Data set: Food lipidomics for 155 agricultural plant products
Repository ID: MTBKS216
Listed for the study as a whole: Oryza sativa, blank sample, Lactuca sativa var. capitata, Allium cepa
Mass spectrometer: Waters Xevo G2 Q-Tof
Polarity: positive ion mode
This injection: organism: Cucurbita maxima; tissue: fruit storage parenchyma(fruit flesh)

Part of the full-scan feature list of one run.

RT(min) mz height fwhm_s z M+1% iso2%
4.48 1476.127 5.2e2 9 - - -
4.48 1563.162 4.4e2 14 - - -
4.48 761.718 4.2e2 12 - - -
4.48 171.151 3.2e2 16 - - -
4.48 854.639 2.4e2 17 - - -
4.51 1548.182 3.3e2 16 - - -
4.51 573.479 2.8e2 8 - - -
4.54 760.396 1.0e3 11 - - -
4.54 335.259 8.8e2 9 - - -
4.54 819.546 8.7e2 12 - - -
4.54 801.616 8.2e2 9 - - -
4.54 653.455 7.8e2 7 - - -
4.54 712.491 4.9e2 27 - - -
4.54 1541.179 3.2e2 8 - - -
4.54 671.463 3.0e2 14 - - -
4.54 341.297 2.7e2 13 - - -
4.56 824.603 6.5e2 6 - - -
4.56 830.594 4.0e2 10 - - -
4.59 149.932 8.4e2 34 - - -
4.59 988.697 6.6e2 10 - - -
4.59 167.032 3.8e2 10 - - -
4.59 727.537 2.8e2 13 - - -
4.59 786.761 2.6e2 9 - - -
4.62 171.146 5.3e2 5 - - -
4.62 808.563 4.0e2 14 - - -
4.62 733.560 3.9e2 8 - - -
4.62 787.450 2.8e2 9 - - -
4.63 808.582 1.1e3 9 1 62 -
4.63 713.485 2.6e2 21 - - -
4.64 808.596 5.0e2 14 - - -
4.67 815.640 1.0e3 12 - - -
4.67 778.551 7.2e2 9 - - -
4.67 339.287 4.9e2 8 - - -
4.67 207.163 2.9e2 19 - - -
4.69 710.479 6.2e2 12 - - -
4.73 170.128 7.6e2 25 - - -
4.73 711.459 3.8e2 11 - - -
4.73 712.472 3.8e2 10 - - -
4.75 551.421 4.9e2 6 - - -
4.75 568.429 3.4e2 6 - - -
4.75 695.473 2.8e2 27 - - -
4.76 809.575 6.9e2 9 - - -
4.76 691.515 6.3e2 7 - - -
4.76 714.515 5.4e2 10 - - -
4.76 679.573 4.2e2 8 - - -
4.76 693.463 3.2e2 18 - - -
4.79 593.513 8.9e2 6 - - -
4.79 190.954 6.7e2 9 - - -
4.79 838.639 5.6e2 8 - - -
4.79 772.581 5.2e2 15 - - -
4.79 856.644 4.2e2 9 - - -
4.79 689.516 3.7e2 9 - - -
4.82 821.549 5.4e2 7 - - -
4.82 596.464 5.2e2 12 1 29 -
4.82 149.932 5.1e2 9 - - -
4.82 171.153 3.6e2 11 - - -
4.82 822.572 3.1e2 7 - - -
4.82 906.523 3.0e2 11 - - -
4.82 816.573 2.5e2 18 - - -
4.82 552.431 2.4e2 9 - - -
4.86 188.958 9.6e2 6 - - -
4.86 676.580 6.7e2 8 - - -
4.86 713.499 3.9e2 8 - - -
4.88 1194.807 8.4e2 5 - - -
4.88 167.036 2.9e2 12 - - -
4.88 655.447 2.7e2 8 - - -
4.89 779.551 9.6e2 6 - - -
4.89 600.511 6.4e2 8 - - -
4.89 648.546 4.2e2 3 - - -
4.89 569.440 4.1e2 16 - - -
4.89 710.496 3.6e2 12 - - -
4.90 746.556 4.9e2 9 - - -
4.90 683.492 4.8e2 4 - - -
4.90 199.166 3.5e2 4 - - -
4.90 693.433 3.4e2 3 - - -
4.90 892.528 3.4e2 3 - - -
4.90 675.586 2.4e2 4 - - -
4.90 725.437 2.4e2 1 - - -
4.90 712.465 7.0e2 3 - - -
4.90 778.530 5.3e2 2 - - -
4.90 689.495 5.3e2 3 - - -
4.90 648.569 4.4e2 9 - - -
4.90 611.176 4.1e2 4 - - -
4.90 553.434 3.6e2 8 - - -
4.90 671.462 3.1e2 17 - - -
4.90 311.261 2.8e2 4 - - -
4.90 829.605 2.4e2 7 - - -
4.91 712.499 5.4e2 4 - - -
4.91 691.502 3.9e2 8 - - -
4.91 755.545 3.8e2 3 - - -
4.91 717.524 2.7e2 3 - - -
4.92 610.185 6.8e2 8 - - -
4.92 783.549 6.7e2 8 - - -
4.92 746.588 5.8e2 8 - - -
4.92 843.671 4.5e2 4 - - -
4.92 682.483 4.1e2 5 - - -
4.93 689.506 4.2e2 3 - - -
4.94 785.571 1.0e3 6 - - -
4.94 392.285 6.0e2 3 - - -
4.94 811.600 5.4e2 4 - - -
4.94 695.443 3.3e2 4 - - -
4.95 798.651 1.0e3 4 - - -
4.96 820.632 4.3e2 3 - - -
4.96 689.474 2.9e2 3 - - -
4.96 885.652 4.1e2 6 - - -
4.96 552.423 3.3e2 5 - - -
4.97 785.606 9.7e2 5 - - -
4.97 188.960 5.2e2 3 - - -
4.97 791.608 4.9e2 6 - - -
4.97 549.490 3.1e2 6 - - -
4.98 763.612 3.6e2 2 - - -
4.99 569.428 3.8e2 4 - - -
5.00 886.673 4.7e2 5 - - -
5.00 778.555 3.8e2 8 - - -
5.00 597.544 3.5e2 5 - - -
5.00 779.543 3.1e2 7 - - -
5.00 625.530 2.9e2 6 - - -
5.02 783.578 8.8e2 10 - - -
5.02 149.932 6.5e2 13 - - -
5.02 852.666 6.4e2 5 - - -
5.02 690.496 5.9e2 6 - - -
5.02 622.542 5.8e2 6 - - -
5.02 598.443 4.7e2 9 - - -
5.02 781.535 4.3e2 10 - - -
5.02 885.682 3.8e2 7 - - -
5.03 796.565 1.1e3 4 1 27 -
5.03 689.493 5.7e2 9 - - -
5.05 147.931 8.6e2 7 - - -
5.05 710.480 8.4e2 5 - - -
5.05 653.607 7.1e2 6 - - -
5.05 709.515 3.7e2 5 - - -
5.05 714.517 3.4e2 8 - - -
5.06 613.546 1.1e3 6 - - -
5.06 712.499 6.1e2 7 - - -
5.06 750.523 6.0e2 6 - - -
5.06 639.572 4.6e2 8 - - -
5.06 708.515 3.9e2 5 - - -
5.06 667.568 2.9e2 9 - - -
5.08 680.575 8.4e2 3 1 33 -
5.08 594.526 6.7e2 7 - - -
5.08 842.596 5.6e2 13 - - -
5.08 331.284 4.8e2 6 - - -
5.08 779.532 2.8e2 8 - - -
5.10 802.639 1.1e3 7 - - -
5.10 810.573 8.2e2 5 - - -
5.10 856.622 7.3e2 10 - - -
5.10 711.482 4.9e2 16 - - -
5.10 598.431 4.0e2 7 - - -
5.10 807.590 3.2e2 6 - - -
5.10 129.102 3.1e2 12 - - -
5.11 577.502 9.0e2 8 - - -
5.11 624.612 5.9e2 5 - - -
5.11 816.662 3.3e2 8 - - -
5.13 339.285 6.7e2 6 - - -
5.13 712.482 5.5e2 10 - - -
5.13 829.617 4.9e2 5 - - -
5.13 677.588 4.2e2 9 - - -
5.13 678.619 4.1e2 5 - - -
5.13 857.606 2.7e2 11 - - -
5.15 789.636 8.7e2 12 - - -
5.15 650.569 5.8e2 4 - - -
5.15 717.513 3.9e2 5 - - -
5.15 778.517 3.3e2 7 - - -
5.15 695.448 2.4e2 7 - - -
5.15 139.125 2.3e2 6 - - -
5.16 170.133 7.2e2 8 - - -
5.16 778.535 5.4e2 20 - - -
5.16 706.583 4.3e2 4 - - -
5.16 845.617 4.3e2 6 - - -
5.16 171.151 3.7e2 12 - - -
5.16 693.431 2.7e2 8 - - -
5.16 650.529 2.6e2 4 - - -
5.16 710.463 7.8e2 12 - - -
5.16 188.954 7.2e2 5 - - -
5.16 190.959 7.2e2 16 - - -
5.16 658.483 4.6e2 3 - - -
5.16 167.033 4.1e2 9 - - -
5.16 549.421 3.8e2 3 - - -
5.16 610.480 2.9e2 2 - - -
5.16 598.475 2.6e2 9 - - -
5.17 568.422 6.7e2 4 - - -
5.17 866.531 5.4e2 5 - - -
5.17 885.556 4.8e2 10 1 70 -
5.17 207.155 2.4e2 7 - - -
5.18 842.583 5.0e2 18 - - -
5.18 279.162 4.6e2 14 - - -
5.18 813.659 4.1e2 4 - - -
5.18 392.280 3.1e2 3 - - -
5.18 599.449 2.6e2 2 - - -
5.19 885.539 6.4e2 6 - - -
5.19 575.483 4.6e2 2 - - -
5.19 555.444 2.8e2 7 - - -
5.19 671.451 2.4e2 9 - - -
5.20 865.523 8.0e2 3 - - -
5.20 782.596 6.9e2 5 - - -
5.20 952.584 4.8e2 7 - - -
5.20 716.525 3.2e2 11 - - -
5.21 871.581 9.9e2 7 - - -
5.21 573.478 4.8e2 10 - - -
5.21 871.544 3.9e2 6 - - -
